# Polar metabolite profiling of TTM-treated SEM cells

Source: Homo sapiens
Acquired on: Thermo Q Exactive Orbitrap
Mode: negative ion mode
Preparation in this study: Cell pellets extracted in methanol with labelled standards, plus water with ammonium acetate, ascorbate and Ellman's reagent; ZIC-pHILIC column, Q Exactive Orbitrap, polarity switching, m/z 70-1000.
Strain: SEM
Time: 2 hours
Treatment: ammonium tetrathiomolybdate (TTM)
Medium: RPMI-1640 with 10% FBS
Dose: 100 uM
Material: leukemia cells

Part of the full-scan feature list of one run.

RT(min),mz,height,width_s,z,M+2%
0.17,107.036,3.1e5,5,-,-
0.17,106.041,2.8e5,5,-,-
0.39,153.997,1.8e6,35,-,-
0.55,106.041,2.8e5,6,-,-
1.09,117.928,2.0e5,79,-,-
1.20,350.860,2.3e5,75,-,-
1.28,272.883,2.0e6,75,-,-
1.28,106.041,4.8e5,5,-,-
1.28,273.882,4.5e5,70,-,-
1.28,83.025,2.7e5,5,-,-
1.28,109.040,2.3e5,14,-,-
1.30,116.928,1.7e6,84,-,-
1.30,195.905,9.1e5,70,1,-
1.30,192.911,2.7e5,71,-,-
1.30,274.880,2.1e5,71,-,-
1.35,887.567,3.0e6,13,1,24
1.35,747.519,1.1e6,12,-,-
1.35,883.537,1.1e6,14,1,-
1.35,786.532,1.0e6,14,-,-
1.35,819.520,7.4e5,9,1,-
1.35,865.506,7.3e5,10,1,-
1.35,775.552,7.2e5,12,-,-
1.35,773.536,5.1e5,12,-,-
1.35,810.531,4.3e5,16,1,-
1.35,909.552,4.2e5,10,1,-
1.35,791.545,3.2e5,17,-,-
1.35,717.300,3.1e5,10,1,-
1.35,833.519,2.4e5,9,-,-
1.35,857.522,2.2e5,13,1,-
1.37,834.531,1.4e6,13,1,-
1.37,748.531,1.3e6,20,1,-
1.37,861.553,1.3e6,13,1,-
1.37,863.568,1.2e6,12,1,13
1.37,836.547,1.0e6,10,1,27
1.37,534.301,8.9e5,10,1,-
1.37,760.517,8.0e5,16,1,36
1.37,746.514,5.7e5,18,-,-
1.37,812.547,5.5e5,15,1,-
1.37,911.567,4.9e5,10,1,-
1.37,393.768,4.1e5,7,-,-
1.37,814.562,3.6e5,13,1,27
1.37,143.915,3.0e5,7,-,-
1.37,913.582,2.7e5,12,-,-
1.39,484.305,2.7e6,10,1,4
1.39,284.259,1.8e6,10,1,-
1.39,165.040,8.5e5,16,-,-
1.39,282.280,8.3e5,9,-,-
1.39,774.545,6.9e5,21,-,-
1.39,599.500,5.0e5,9,1,-
1.39,697.293,4.7e5,10,1,-
1.39,720.499,3.4e5,16,-,-
1.39,826.562,2.1e5,8,-,-
1.41,312.290,2.2e6,10,1,-
1.41,626.272,1.2e6,10,1,-
1.41,328.285,1.1e6,8,1,-
1.41,434.308,1.1e6,10,1,-
1.41,536.504,8.1e5,9,1,-
1.41,473.282,7.8e5,14,1,-
1.41,239.059,7.0e5,28,-,-
1.41,477.289,6.7e5,12,-,-
1.41,802.563,5.0e5,15,1,-
1.41,866.558,4.8e5,20,-,-
1.41,456.273,4.8e5,8,-,-
1.41,787.535,4.8e5,21,-,-
1.41,761.551,3.4e5,26,-,-
1.41,893.577,3.2e5,12,-,-
1.41,134.894,3.1e5,14,-,-
1.41,859.537,3.1e5,10,-,-
1.41,832.573,2.7e5,8,-,-
1.41,769.560,2.5e5,67,-,-
1.41,72.703,2.5e5,8,-,-
1.41,326.269,2.5e5,8,-,-
1.43,325.184,3.2e6,18,1,-
1.43,766.543,1.5e6,36,1,-
1.43,793.545,1.5e6,26,-,-
1.43,764.526,1.1e6,15,1,-
1.43,722.515,1.0e6,21,-,-
1.43,868.574,1.0e6,20,1,-
1.43,870.589,9.0e5,29,-,-
1.43,698.559,7.5e5,17,1,-
1.43,776.560,6.1e5,14,1,-
1.43,842.558,6.1e5,25,-,-
1.43,790.548,6.1e5,13,-,-
1.43,313.238,4.1e5,21,-,-
1.43,313.078,3.9e5,14,-,-
1.43,753.567,2.8e5,10,-,-
1.43,517.316,2.6e5,6,-,-
1.43,575.994,2.6e5,6,-,-
1.43,895.592,2.3e5,8,-,-
1.43,533.311,2.3e5,6,-,-
1.45,742.541,1.6e6,39,1,-
1.45,339.200,1.2e6,14,1,-
1.45,844.575,9.3e5,25,1,-
1.45,850.611,3.4e5,8,-,-
1.47,311.168,3.4e6,21,1,-
1.47,750.548,1.5e6,40,1,-
1.47,251.165,1.5e6,23,-,-
1.47,816.541,2.7e5,15,-,-
1.49,792.542,3.2e6,31,-,-
1.49,819.560,1.2e6,31,-,-
1.49,798.251,1.0e6,17,-,-
1.49,365.988,9.3e5,28,-,-
1.49,894.587,6.5e5,18,-,-
1.49,892.572,6.0e5,18,-,-
1.49,804.576,5.5e5,13,-,-
1.49,778.563,5.3e5,22,-,-
1.49,253.217,3.4e5,28,-,-
1.49,699.498,3.4e5,20,-,-
1.49,740.525,3.1e5,21,-,-
1.49,840.543,3.0e5,16,-,-
1.49,282.251,2.9e5,26,-,-
1.49,152.985,2.7e5,20,-,-
1.51,352.970,2.2e6,16,1,-
1.51,276.987,2.2e6,24,-,-
1.51,297.152,1.7e6,20,1,-
1.51,426.998,8.0e5,18,-,-
1.51,298.942,7.0e5,7,-,-
1.51,331.140,7.0e5,16,-,-
1.51,806.593,5.8e5,33,-,-
1.51,229.017,5.0e5,17,-,-
1.51,806.556,3.5e5,29,-,-
1.51,341.179,2.8e5,7,-,-
1.53,848.605,2.1e6,70,-,-
1.53,391.023,1.8e6,17,1,-
1.53,260.992,1.3e6,20,-,-
1.53,123.999,8.4e5,25,-,-
1.53,768.557,7.5e5,55,-,-
1.53,456.963,7.2e5,16,-,-
1.53,794.552,6.8e5,21,1,-
1.53,369.980,6.4e5,11,-,-
1.53,860.612,5.9e5,18,-,-
1.53,154.003,5.2e5,10,-,-
1.53,227.016,4.3e5,20,-,-
1.53,268.982,4.3e5,14,-,-
1.53,486.939,3.0e5,31,-,-
1.53,94.224,2.6e5,20,-,-
1.55,265.028,3.7e6,18,1,6
1.55,818.557,2.3e6,29,-,-
1.55,763.564,2.2e6,43,1,-
1.55,281.248,1.4e6,25,-,-
1.55,815.029,8.2e5,11,-,-
1.55,168.966,7.0e5,18,-,-
1.55,410.978,5.8e5,16,-,-
1.55,94.753,5.7e5,21,-,-
1.55,871.592,5.7e5,26,-,-
1.55,269.248,5.5e5,23,-,-
1.55,179.017,5.2e5,16,-,-
1.55,341.060,5.0e5,16,-,-
1.55,716.525,4.9e5,43,1,-
1.55,334.000,4.6e5,18,-,-
1.55,874.619,4.3e5,48,-,-
1.55,616.472,4.0e5,26,-,-
1.55,487.987,3.9e5,35,-,-
1.55,205.159,3.8e5,25,-,-
1.55,714.509,3.7e5,30,-,-
1.55,896.603,3.3e5,23,-,-
1.55,94.225,3.0e5,18,-,-
1.55,316.010,3.0e5,24,-,-
1.55,164.017,2.5e5,23,-,-
1.55,150.014,2.4e5,24,-,-
1.56,447.133,1.4e6,14,1,-
1.56,227.201,1.1e6,28,1,-
1.56,259.984,9.7e5,20,-,-
1.56,94.114,9.6e5,16,-,-
1.56,185.968,9.5e5,28,-,-
1.56,366.981,8.1e5,14,-,-
1.56,94.112,7.6e5,15,-,-
1.56,337.012,6.4e5,13,-,-
1.56,723.518,6.2e5,20,1,-
1.56,305.018,5.8e5,20,-,-
1.56,523.922,4.3e5,29,-,-
1.56,421.037,3.5e5,22,-,-
1.56,182.028,3.5e5,10,-,-
1.56,388.155,3.5e5,13,-,-
1.56,252.168,3.4e5,18,-,-
1.56,807.596,2.6e5,35,-,-
1.56,834.586,2.6e5,32,-,-
1.56,91.730,2.2e5,17,-,-
1.58,239.128,9.3e5,18,-,-
1.58,506.977,6.7e5,30,-,-
1.58,832.986,6.7e5,11,-,-
1.58,195.139,6.6e5,18,-,-
1.58,872.604,5.2e5,40,-,-
1.58,388.060,5.0e5,18,-,-
1.58,271.227,3.4e5,17,-,-
1.58,107.991,3.4e5,20,-,-
1.58,213.186,2.6e5,33,-,-
1.58,832.608,2.2e5,28,-,-
1.60,155.992,2.9e6,23,-,-
1.60,267.159,2.2e6,22,-,-
1.60,275.979,1.9e6,23,-,-
1.60,259.118,1.0e6,14,1,-
1.60,317.160,9.2e5,18,-,-
1.60,135.030,7.1e5,9,-,-
1.60,752.563,6.8e5,66,-,-
1.60,878.974,6.7e5,15,-,-
1.60,122.991,6.2e5,15,-,-
1.60,225.149,6.0e5,17,-,-
1.60,223.170,5.4e5,17,-,-
1.60,426.986,5.2e5,20,-,-
1.60,765.573,4.8e5,25,-,-
1.60,257.989,4.7e5,15,-,-
1.60,151.981,4.6e5,11,-,-
1.60,799.253,4.2e5,17,-,-
1.60,416.947,3.5e5,30,-,-
1.60,349.030,3.4e5,17,-,-
1.60,230.994,2.9e5,23,-,-
1.62,283.154,3.7e6,14,1,-
1.62,152.988,3.3e6,24,1,15
1.62,408.980,2.8e6,18,1,-
1.62,180.012,1.7e6,23,-,-
1.62,299.149,1.6e6,18,1,-
1.62,224.002,1.4e6,20,-,-
1.62,309.170,1.2e6,18,1,-
1.62,455.970,1.1e6,22,1,-
1.62,274.002,1.1e6,11,-,-
1.62,212.002,1.1e6,18,-,-
1.62,849.609,1.0e6,72,-,-
1.62,255.160,9.1e5,21,-,-
1.62,423.034,8.1e5,15,-,-
1.62,226.006,7.9e5,24,-,-
1.62,228.022,7.2e5,24,-,-
1.62,105.751,6.8e5,20,-,-
1.62,315.144,6.3e5,22,-,-
1.62,318.997,5.1e5,13,-,-
1.62,223.028,4.4e5,21,-,-
1.62,301.129,4.3e5,17,-,-
1.62,351.217,3.7e5,18,-,-
1.62,478.293,3.2e5,23,-,-
1.62,373.991,3.2e5,8,-,-
1.62,249.149,3.1e5,13,-,-
1.62,422.763,2.9e5,9,-,-
1.62,108.003,2.5e5,11,-,-
1.62,269.175,2.2e5,27,-,-
1.64,265.143,2.2e6,17,1,-
1.64,269.139,1.7e6,17,1,-
1.64,420.033,1.5e6,23,-,-
1.64,393.022,1.0e6,29,-,-
1.64,301.165,1.0e6,21,-,-
1.64,211.134,9.1e5,23,-,-
1.64,101.061,8.4e5,23,-,-
1.64,287.149,7.0e5,16,-,-
1.64,379.039,6.6e5,6,-,-
1.64,281.139,6.3e5,18,-,-
1.64,223.133,5.3e5,18,-,-
1.64,241.217,5.0e5,17,-,-
1.64,349.977,4.9e5,28,-,-
1.64,382.997,4.2e5,26,-,-
1.64,87.009,4.1e5,32,-,-
1.64,185.154,4.1e5,29,-,-
1.64,207.139,3.7e5,16,-,-
1.64,181.087,3.3e5,28,-,-
1.64,277.990,3.2e5,25,-,-
1.64,308.989,3.0e5,18,-,-
1.64,277.144,2.5e5,40,-,-
1.64,278.982,2.4e5,8,-,-
1.64,307.155,2.0e5,20,-,-
1.66,423.019,1.4e6,17,-,-
1.66,363.977,6.4e5,23,-,-
1.66,290.990,5.3e5,23,-,-
1.66,639.900,4.8e5,31,-,-
1.66,106.041,3.8e5,17,-,-
1.66,285.170,3.7e5,20,-,-
1.66,198.954,3.2e5,6,-,-
1.66,227.128,3.1e5,33,-,-
1.66,327.163,2.8e5,20,-,-
1.66,327.181,2.8e5,13,-,-
1.66,289.023,2.7e5,18,-,-
1.66,251.128,2.7e5,13,-,-
1.66,226.144,2.1e5,12,-,-
1.68,522.920,1.4e6,32,-,-
1.68,253.144,7.5e5,23,-,-
1.68,700.531,4.8e5,62,-,-
1.68,268.163,4.2e5,15,-,-
1.68,582.341,4.0e5,23,-,-
1.68,273.134,2.8e5,12,-,-
1.68,183.139,2.8e5,15,-,-
1.68,199.097,2.8e5,10,-,-
1.68,271.154,2.3e5,23,-,-
1.70,258.007,8.3e5,15,-,-
1.70,486.994,7.6e5,35,-,-
1.70,297.134,7.1e5,23,-,-
1.70,239.165,4.1e5,22,-,-
1.70,536.503,2.2e5,16,-,-
1.70,117.928,2.0e5,38,-,-
1.72,157.123,3.1e6,35,-,-
1.72,209.154,5.9e5,17,-,-
1.72,728.561,4.0e5,68,-,-
1.72,141.092,3.7e5,38,-,-
1.72,237.149,3.7e5,21,-,-
1.72,500.277,3.4e5,18,-,-
1.72,480.308,3.4e5,9,-,-
1.72,556.326,3.0e5,21,-,-
1.72,498.288,2.8e5,20,-,-
1.72,267.123,2.7e5,30,-,-
1.72,149.009,2.7e5,14,-,-
1.72,135.971,2.1e5,39,-,-
1.74,333.091,2.3e6,30,1,-
1.74,165.040,2.2e6,22,-,-
1.74,171.139,1.3e6,38,-,-
1.74,379.026,9.1e5,16,-,-
1.74,167.107,6.1e5,27,-,-
1.74,241.144,4.0e5,30,-,-
1.74,255.123,3.8e5,15,-,-
1.74,757.097,3.0e5,8,-,-
1.74,221.081,2.6e5,49,-,-
1.74,791.545,2.5e5,15,-,-
1.74,182.988,2.4e5,46,-,-
1.74,199.982,2.1e5,17,-,-
1.76,192.048,2.9e6,23,1,-
1.76,744.556,1.0e6,67,-,-
1.76,185.081,1.0e6,25,-,-
1.76,289.101,7.3e5,27,-,-
1.76,165.092,6.4e5,40,-,-
1.76,211.097,5.9e5,30,-,-
1.76,212.012,5.4e5,29,-,-
1.76,199.134,5.1e5,31,-,-
1.76,503.972,3.8e5,25,-,-
1.76,135.986,3.6e5,15,-,-
1.76,285.134,3.4e5,16,-,-
1.76,332.984,3.3e5,8,-,-
1.76,753.566,3.1e5,55,-,-
1.76,832.571,2.6e5,9,-,-
1.76,226.181,2.4e5,35,-,-
1.76,271.118,2.4e5,25,-,-
1.76,209.118,2.3e5,21,-,-
1.76,214.009,2.2e5,21,-,-
1.76,125.097,2.2e5,30,-,-
1.76,873.607,2.2e5,39,-,-
1.76,283.191,2.1e5,27,-,-
1.76,228.095,2.0e5,27,-,-
1.76,281.150,2.0e5,52,-,-
1.78,269.102,3.5e5,23,-,-
1.78,158.126,3.3e5,25,-,-
1.78,850.612,2.8e5,16,-,-
1.78,238.127,2.3e5,33,-,-
1.79,169.087,4.5e5,95,-,-
1.79,458.968,2.2e5,30,-,-
1.79,873.673,2.0e5,45,-,-
1.81,726.545,2.4e5,20,-,-
1.81,83.025,2.3e5,9,-,-
1.85,227.092,1.3e6,31,-,-
1.85,875.623,2.1e5,35,-,-
1.85,106.996,2.0e5,24,-,-
1.87,155.107,2.4e5,39,-,-
1.87,154.947,2.1e5,54,-,-
1.89,236.105,3.6e5,42,-,-
1.91,153.092,6.7e5,39,-,-
1.91,745.559,4.9e5,70,-,-
1.91,154.996,2.2e5,15,-,-
1.93,596.961,9.4e5,20,1,-
1.93,241.108,4.0e5,32,-,-
1.93,239.140,3.7e5,66,-,-
1.93,153.992,3.3e5,9,-,-
1.93,591.943,2.4e5,28,-,-
1.93,96.970,2.1e5,64,-,-
1.95,354.961,3.4e5,15,-,-
1.97,143.107,1.7e6,37,-,-
1.97,243.087,3.4e5,58,-,-
1.99,135.945,1.2e6,196,-,-
2.01,279.044,9.8e5,29,-,-
2.03,221.045,4.9e5,29,-,-
2.03,323.034,4.5e5,29,-,-
2.03,344.026,2.3e5,28,-,-
2.05,242.176,1.3e6,28,-,-
2.05,423.026,4.5e5,13,-,-
2.05,203.092,4.1e5,31,-,-
2.06,457.052,1.0e6,19,1,-
2.06,272.883,3.4e5,19,-,-
2.08,194.905,1.3e6,20,-,-
2.08,393.980,5.1e5,23,-,-
2.08,197.996,5.0e5,15,-,-
2.10,172.958,7.9e5,68,-,-
2.10,201.113,4.4e5,25,-,-
2.12,195.029,2.0e6,16,1,-
2.12,129.092,1.3e6,25,1,-
2.12,231.087,2.7e5,64,-,-
2.14,299.040,9.2e5,17,-,-
2.14,312.054,5.7e5,12,-,-
2.14,245.102,3.0e5,13,-,-
2.16,561.969,2.8e5,12,-,-
2.18,197.009,3.5e6,16,1,-
2.20,213.113,4.2e5,22,-,-
2.20,529.996,2.9e5,14,-,-
2.20,175.097,2.7e5,9,-,-
2.22,171.102,9.8e5,67,-,-
2.22,213.981,2.8e5,125,-,-
2.22,729.564,2.1e5,50,-,-
2.26,212.020,3.4e5,30,-,-
2.26,261.097,2.7e5,42,-,-
2.28,115.076,2.2e6,21,1,-
2.28,126.995,1.4e6,17,-,-
2.28,141.982,1.4e6,17,-,-
2.28,128.992,5.8e5,14,-,-
2.28,148.987,3.2e5,20,-,-
2.30,199.975,2.7e6,16,1,37
2.30,136.994,1.5e6,13,-,-
2.30,239.055,1.4e6,19,1,-
2.30,125.988,9.9e5,16,-,-
2.30,187.097,6.0e5,53,-,-
